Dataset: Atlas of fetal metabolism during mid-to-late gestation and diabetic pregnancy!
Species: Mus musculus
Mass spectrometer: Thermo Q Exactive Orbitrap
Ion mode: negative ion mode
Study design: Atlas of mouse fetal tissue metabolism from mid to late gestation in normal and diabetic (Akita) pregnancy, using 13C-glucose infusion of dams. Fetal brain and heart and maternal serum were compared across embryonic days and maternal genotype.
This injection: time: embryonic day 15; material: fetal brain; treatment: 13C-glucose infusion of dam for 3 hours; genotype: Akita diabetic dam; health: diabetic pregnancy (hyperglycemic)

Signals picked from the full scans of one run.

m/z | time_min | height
788.7333 | 18.14 | 2.2e4
800.7238 | 18.14 | 1.9e4
864.7134 | 18.14 | 1.8e4
682.7667 | 18.14 | 1.8e4
665.7769 | 18.20 | 2.4e5
930.6874 | 18.20 | 2.2e5
546.8231 | 18.20 | 1.7e5
654.7854 | 18.20 | 1.3e5
182.9547 | 18.20 | 1.2e5
771.7409 | 18.20 | 1.2e5
401.3684 | 18.20 | 8.1e4
368.3826 | 18.20 | 7.6e4
314.8990 | 18.20 | 7.2e4
754.0802 | 18.20 | 6.1e4
707.7675 | 18.20 | 5.7e4
178.9743 | 18.20 | 5.6e4
866.7131 | 18.20 | 5.3e4
760.7487 | 18.20 | 5.2e4
100.9715 | 18.20 | 4.8e4
101.9794 | 18.20 | 4.3e4
983.6690 | 18.20 | 4.3e4
719.2602 | 18.20 | 4.0e4
558.8148 | 18.20 | 3.9e4
644.7824 | 18.20 | 3.8e4
560.3145 | 18.20 | 3.3e4
838.0549 | 18.20 | 3.3e4
591.8010 | 18.20 | 3.2e4
186.1126 | 18.20 | 2.2e4
825.2245 | 18.20 | 1.7e4
559.8124 | 18.25 | 2.6e5
579.8082 | 18.25 | 2.1e5
685.7717 | 18.25 | 1.9e5
100.9949 | 18.25 | 1.5e5
632.7892 | 18.25 | 1.4e5
738.7541 | 18.25 | 1.4e5
101.0118 | 18.25 | 1.2e5
526.8263 | 18.25 | 1.0e5
378.8847 | 18.25 | 9.8e4
791.7370 | 18.25 | 8.7e4
453.8487 | 18.25 | 8.3e4
802.7383 | 18.25 | 7.9e4
160.9634 | 18.25 | 7.8e4
908.7046 | 18.25 | 7.7e4
601.8028 | 18.25 | 7.7e4
683.4380 | 18.25 | 6.7e4
844.7199 | 18.25 | 6.4e4
877.7052 | 18.25 | 6.4e4
122.9614 | 18.25 | 6.4e4
237.9314 | 18.25 | 6.3e4
696.7746 | 18.25 | 6.1e4
897.7027 | 18.25 | 5.9e4
666.2781 | 18.25 | 4.8e4
356.9028 | 18.25 | 4.7e4
590.8130 | 18.25 | 4.7e4
767.4114 | 18.25 | 4.7e4
188.9662 | 18.25 | 4.5e4
813.7313 | 18.25 | 4.4e4
652.7876 | 18.25 | 4.4e4
184.9524 | 18.25 | 4.1e4
686.2746 | 18.25 | 4.1e4
758.7491 | 18.25 | 4.1e4
613.2963 | 18.25 | 4.0e4
100.9698 | 18.25 | 3.6e4
184.9941 | 18.25 | 3.5e4
580.3108 | 18.25 | 3.3e4
860.0432 | 18.25 | 3.2e4
228.9689 | 18.25 | 2.9e4
655.2868 | 18.25 | 2.6e4
167.0135 | 18.25 | 2.5e4
293.9189 | 18.25 | 2.4e4
122.9470 | 18.25 | 2.4e4
970.6763 | 18.25 | 2.3e4
220.1460 | 18.25 | 1.9e4
566.8032 | 18.25 | 1.9e4
79.8633 | 18.25 | 1.4e4
145.9821 | 18.31 | 2.3e5
96.9868 | 18.31 | 1.9e5
200.9562 | 18.31 | 1.9e5
134.9841 | 18.31 | 1.6e5
100.9724 | 18.31 | 1.4e5
100.9876 | 18.31 | 1.1e5
277.9239 | 18.31 | 1.1e5
268.9237 | 18.31 | 7.8e4
82.9732 | 18.31 | 5.2e4
187.9541 | 18.31 | 5.0e4
165.9720 | 18.31 | 4.8e4
246.9416 | 18.31 | 4.7e4
182.9790 | 18.31 | 4.6e4
124.0002 | 18.31 | 4.5e4
100.9975 | 18.31 | 4.1e4
143.0311 | 18.31 | 3.8e4
799.7257 | 18.31 | 3.7e4
295.4044 | 18.31 | 3.5e4
253.9264 | 18.31 | 3.4e4
164.9767 | 18.31 | 3.4e4
343.8954 | 18.31 | 3.3e4
81.9896 | 18.31 | 3.0e4
100.9779 | 18.31 | 3.0e4
204.9695 | 18.31 | 2.5e4
150.9611 | 18.31 | 1.9e4
99.0049 | 18.31 | 1.9e4
165.0130 | 18.31 | 1.8e4
122.0315 | 18.31 | 1.8e4
103.0135 | 18.31 | 1.7e4
152.0340 | 18.31 | 1.5e4
100.0001 | 18.37 | 1.6e5
182.9898 | 18.37 | 1.3e5
620.7814 | 18.37 | 1.0e5
673.7634 | 18.37 | 9.4e4
587.7952 | 18.37 | 9.0e4
122.9296 | 18.37 | 8.3e4
123.0019 | 18.37 | 8.2e4
693.7594 | 18.37 | 7.2e4
567.7996 | 18.37 | 6.3e4
726.7456 | 18.37 | 6.2e4
662.7722 | 18.37 | 5.8e4
147.9614 | 18.37 | 5.8e4
746.7455 | 18.37 | 5.7e4
640.7770 | 18.37 | 5.5e4
779.7277 | 18.37 | 5.2e4
461.8357 | 18.37 | 4.0e4
99.0413 | 18.37 | 3.3e4
228.9567 | 18.37 | 3.1e4
84.9892 | 18.37 | 3.0e4
122.9601 | 18.37 | 2.7e4
140.9948 | 18.37 | 2.7e4
114.9999 | 18.37 | 2.5e4
376.8651 | 18.37 | 2.5e4
188.9112 | 18.37 | 2.5e4
144.9933 | 18.37 | 2.4e4
185.0331 | 18.37 | 2.3e4
144.9273 | 18.37 | 2.3e4
768.7354 | 18.37 | 2.1e4
355.8718 | 18.43 | 2.5e5
408.8538 | 18.43 | 2.4e5
375.8680 | 18.43 | 2.2e5
628.7685 | 18.43 | 1.9e5
456.8331 | 18.43 | 1.7e5
522.8045 | 18.43 | 1.6e5
840.6965 | 18.43 | 1.4e5
183.0285 | 18.43 | 1.4e5
101.0109 | 18.43 | 1.4e5
100.9739 | 18.43 | 1.2e5
182.8951 | 18.43 | 9.8e4
100.9563 | 18.43 | 9.5e4
734.7326 | 18.43 | 9.4e4
562.7971 | 18.43 | 8.9e4
946.6614 | 18.43 | 6.8e4
500.8232 | 18.43 | 6.7e4
122.9824 | 18.43 | 6.5e4
145.0205 | 18.43 | 2.3e4
166.9345 | 18.43 | 2.2e4
513.8199 | 18.43 | 1.9e4
288.8949 | 18.49 | 1.7e5
538.7784 | 18.49 | 1.1e5
246.9032 | 18.49 | 6.2e4
394.8589 | 18.49 | 3.9e4
328.8873 | 18.49 | 3.9e4
312.8743 | 18.49 | 3.5e4
146.9854 | 18.49 | 2.3e4
366.8429 | 18.54 | 2.6e5
178.9328 | 18.54 | 8.3e4
554.7520 | 18.54 | 7.5e4
187.9331 | 18.54 | 7.4e4
183.0308 | 18.54 | 7.3e4
100.9881 | 18.54 | 5.8e4
328.8483 | 18.54 | 5.5e4
266.9130 | 18.54 | 3.8e4
282.9025 | 18.54 | 3.0e4
304.8688 | 18.60 | 2.5e5
448.7884 | 18.60 | 2.2e5
382.8169 | 18.60 | 2.1e5
464.7621 | 18.60 | 1.9e5
548.7445 | 18.60 | 7.5e4
426.8068 | 18.60 | 7.0e4
586.6995 | 18.60 | 5.6e4
388.8509 | 18.60 | 5.0e4
72.9736 | 18.60 | 3.3e4
404.8247 | 18.66 | 1.2e5
182.9375 | 18.66 | 1.2e5
564.7178 | 18.66 | 7.6e4
216.9298 | 18.66 | 7.2e4
466.7603 | 18.66 | 5.0e4
116.9395 | 18.66 | 4.5e4
360.8352 | 18.66 | 4.1e4
138.9224 | 18.66 | 3.6e4
664.6738 | 18.66 | 3.5e4
306.8666 | 18.66 | 3.4e4
702.6292 | 18.66 | 3.4e4
138.9343 | 18.66 | 3.2e4
366.8686 | 18.66 | 2.7e4
185.1535 | 18.66 | 2.0e4
398.7907 | 18.71 | 1.6e5
480.7360 | 18.71 | 1.5e5
442.7807 | 18.71 | 1.2e5
344.8222 | 18.71 | 8.6e4
244.9309 | 18.71 | 8.5e4
580.6925 | 18.71 | 7.4e4
72.9759 | 18.71 | 7.2e4
116.9672 | 18.71 | 6.9e4
203.9072 | 18.71 | 6.0e4
482.7338 | 18.71 | 5.8e4
158.9488 | 18.71 | 5.4e4
542.7361 | 18.71 | 4.7e4
618.6479 | 18.71 | 3.9e4
444.7786 | 18.71 | 3.6e4
602.6739 | 18.71 | 3.5e4
536.7009 | 18.71 | 2.9e4
220.8524 | 18.71 | 2.5e4
619.6784 | 18.71 | 2.3e4
604.7363 | 18.71 | 2.2e4
382.8428 | 18.77 | 1.3e5
160.9702 | 18.77 | 1.0e5
116.9617 | 18.77 | 1.0e5
285.8532 | 18.77 | 7.9e4
160.9273 | 18.77 | 6.3e4
116.9762 | 18.77 | 6.3e4
680.6474 | 18.77 | 6.2e4
183.0262 | 18.77 | 6.1e4
198.8938 | 18.77 | 5.8e4
504.7806 | 18.77 | 5.1e4
160.9541 | 18.77 | 5.0e4
400.7886 | 18.77 | 4.9e4
138.9580 | 18.77 | 4.8e4
198.8757 | 18.77 | 4.6e4
276.8944 | 18.77 | 4.3e4
220.9226 | 18.77 | 3.7e4
582.6905 | 18.77 | 3.6e4
236.8235 | 18.77 | 3.5e4
226.9530 | 18.77 | 3.2e4
517.7175 | 18.77 | 2.9e4
620.6457 | 18.77 | 2.9e4
114.9788 | 18.77 | 2.8e4
95.9945 | 18.77 | 2.7e4
160.9203 | 18.77 | 2.7e4
220.7985 | 18.77 | 2.7e4
224.8825 | 18.77 | 2.4e4
182.9031 | 18.77 | 2.4e4
118.9702 | 18.77 | 2.3e4
180.9509 | 18.77 | 2.2e4
139.9299 | 18.77 | 1.8e4
190.8906 | 18.77 | 1.7e4
116.9243 | 18.83 | 2.6e5
414.7647 | 18.83 | 2.3e5
458.7546 | 18.83 | 1.9e5
360.7963 | 18.83 | 1.8e5
116.9625 | 18.83 | 1.8e5
116.9436 | 18.83 | 1.8e5
116.9460 | 18.83 | 1.7e5
97.9824 | 18.83 | 1.5e5
520.7542 | 18.83 | 1.3e5
194.9480 | 18.83 | 1.2e5
134.9687 | 18.83 | 1.1e5
161.9561 | 18.83 | 9.8e4
72.9749 | 18.83 | 9.6e4
160.8934 | 18.83 | 9.0e4
72.9516 | 18.83 | 8.4e4
658.6665 | 18.83 | 8.0e4
174.9229 | 18.83 | 7.9e4
198.9344 | 18.83 | 7.6e4
198.9137 | 18.83 | 7.3e4
72.9704 | 18.83 | 6.0e4
198.8292 | 18.83 | 6.0e4
236.8997 | 18.83 | 6.0e4
674.6396 | 18.83 | 5.8e4
620.7105 | 18.83 | 5.5e4
198.9119 | 18.83 | 5.5e4
236.7631 | 18.83 | 5.4e4
154.9349 | 18.83 | 5.4e4
284.8848 | 18.83 | 5.4e4
72.9623 | 18.83 | 5.2e4
598.6643 | 18.83 | 5.1e4
158.9103 | 18.83 | 5.0e4
392.7829 | 18.83 | 5.0e4
376.8088 | 18.83 | 4.9e4
638.6828 | 18.83 | 4.7e4
598.7282 | 18.83 | 4.7e4
130.9737 | 18.83 | 4.5e4
642.6920 | 18.83 | 4.3e4
196.9248 | 18.83 | 4.2e4
115.0152 | 18.83 | 4.1e4
660.6641 | 18.83 | 4.0e4
184.8918 | 18.83 | 3.9e4
634.6211 | 18.83 | 3.8e4
138.8964 | 18.83 | 3.8e4
696.6217 | 18.83 | 3.7e4
698.6202 | 18.83 | 3.5e4
298.8753 | 18.83 | 3.2e4
144.9532 | 18.83 | 3.2e4
712.5960 | 18.83 | 3.2e4
219.8811 | 18.83 | 3.1e4
163.9355 | 18.83 | 2.9e4
179.9283 | 18.83 | 2.8e4
240.8950 | 18.83 | 2.8e4
617.6733 | 18.83 | 2.4e4
194.9357 | 18.83 | 2.3e4
498.7396 | 18.83 | 2.3e4
106.9924 | 18.83 | 2.2e4
240.8626 | 18.83 | 2.2e4
718.6032 | 18.83 | 2.0e4
544.7347 | 18.83 | 1.7e4
115.9741 | 18.88 | 2.3e5
177.9302 | 18.88 | 2.1e5
474.7284 | 18.88 | 2.0e5
536.7281 | 18.88 | 1.9e5
141.9722 | 18.88 | 1.8e5
242.8942 | 18.88 | 1.8e5
496.7100 | 18.88 | 1.8e5
376.7701 | 18.88 | 1.8e5
238.8968 | 18.88 | 1.7e5
256.8692 | 18.88 | 1.5e5
222.9228 | 18.88 | 1.4e5
240.8565 | 18.88 | 1.4e5
360.8610 | 18.88 | 1.3e5
182.9551 | 18.88 | 1.2e5
430.7383 | 18.88 | 1.2e5
172.9159 | 18.88 | 1.1e5
400.8144 | 18.88 | 1.1e5
512.6836 | 18.88 | 1.1e5
636.6845 | 18.88 | 9.7e4
596.6659 | 18.88 | 9.7e4
558.7101 | 18.88 | 9.1e4
538.7264 | 18.88 | 9.0e4
460.7525 | 18.88 | 9.0e4
98.9472 | 18.88 | 8.9e4
301.8271 | 18.88 | 8.6e4
498.7082 | 18.88 | 8.3e4
498.7728 | 18.88 | 7.3e4
202.9168 | 18.88 | 7.0e4
340.8124 | 18.88 | 6.8e4
416.7626 | 18.88 | 6.6e4
514.6817 | 18.88 | 6.5e4
159.9640 | 18.88 | 6.4e4
432.7362 | 18.88 | 5.9e4
314.8500 | 18.88 | 5.3e4
100.9632 | 18.88 | 5.2e4
176.9375 | 18.88 | 5.0e4
678.6410 | 18.88 | 4.8e4
522.7522 | 18.88 | 4.7e4
182.9969 | 18.88 | 4.4e4
97.9635 | 18.88 | 4.4e4
119.0002 | 18.88 | 4.3e4
612.6397 | 18.88 | 4.1e4
676.6380 | 18.88 | 4.0e4
184.9513 | 18.88 | 3.9e4
82.9733 | 18.88 | 3.8e4
150.9457 | 18.88 | 3.7e4
141.9533 | 18.88 | 3.6e4
138.9823 | 18.88 | 3.5e4
244.8923 | 18.88 | 3.4e4
622.7084 | 18.88 | 3.1e4
220.9720 | 18.88 | 3.1e4
280.8494 | 18.88 | 3.0e4
636.6199 | 18.88 | 3.0e4
134.9241 | 18.88 | 2.9e4
210.8807 | 18.88 | 2.9e4
500.7707 | 18.88 | 2.9e4
138.9901 | 18.88 | 2.9e4
796.5779 | 18.88 | 2.8e4
362.8591 | 18.88 | 2.8e4
834.5333 | 18.88 | 2.6e4
303.8250 | 18.88 | 2.5e4
508.7318 | 18.88 | 2.2e4
650.5952 | 18.88 | 2.1e4
638.6570 | 18.88 | 2.0e4
118.9419 | 18.88 | 2.0e4
818.5578 | 18.88 | 1.9e4
742.6476 | 18.88 | 1.8e4
232.9043 | 18.94 | 1.2e5
116.9637 | 18.94 | 1.0e5
159.0051 | 18.94 | 9.5e4
574.6840 | 18.94 | 9.5e4
476.7262 | 18.94 | 8.4e4
160.9551 | 18.94 | 7.2e4
116.9754 | 18.94 | 6.6e4
116.9505 | 18.94 | 6.6e4
116.9653 | 18.94 | 5.4e4
202.9004 | 18.94 | 5.1e4
179.9095 | 18.94 | 4.5e4
154.8627 | 18.94 | 4.2e4
340.8291 | 18.94 | 3.8e4
72.9853 | 18.94 | 3.6e4
161.0041 | 18.94 | 3.5e4
516.7185 | 18.94 | 3.4e4
440.7689 | 18.94 | 3.4e4
296.8227 | 18.94 | 3.4e4
758.6217 | 18.94 | 3.3e4
872.4890 | 18.94 | 2.7e4
160.9572 | 18.94 | 2.6e4
196.9611 | 18.94 | 2.3e4
234.9023 | 18.94 | 2.3e4
160.9760 | 18.94 | 2.0e4
118.9217 | 18.94 | 2.0e4
714.5939 | 18.94 | 1.9e4
798.5753 | 18.94 | 1.9e4
384.8410 | 18.94 | 1.8e4
198.9431 | 18.94 | 1.8e4
220.9273 | 18.94 | 1.7e4
116.9411 | 19.00 | 8.6e4
150.9580 | 19.00 | 6.8e4
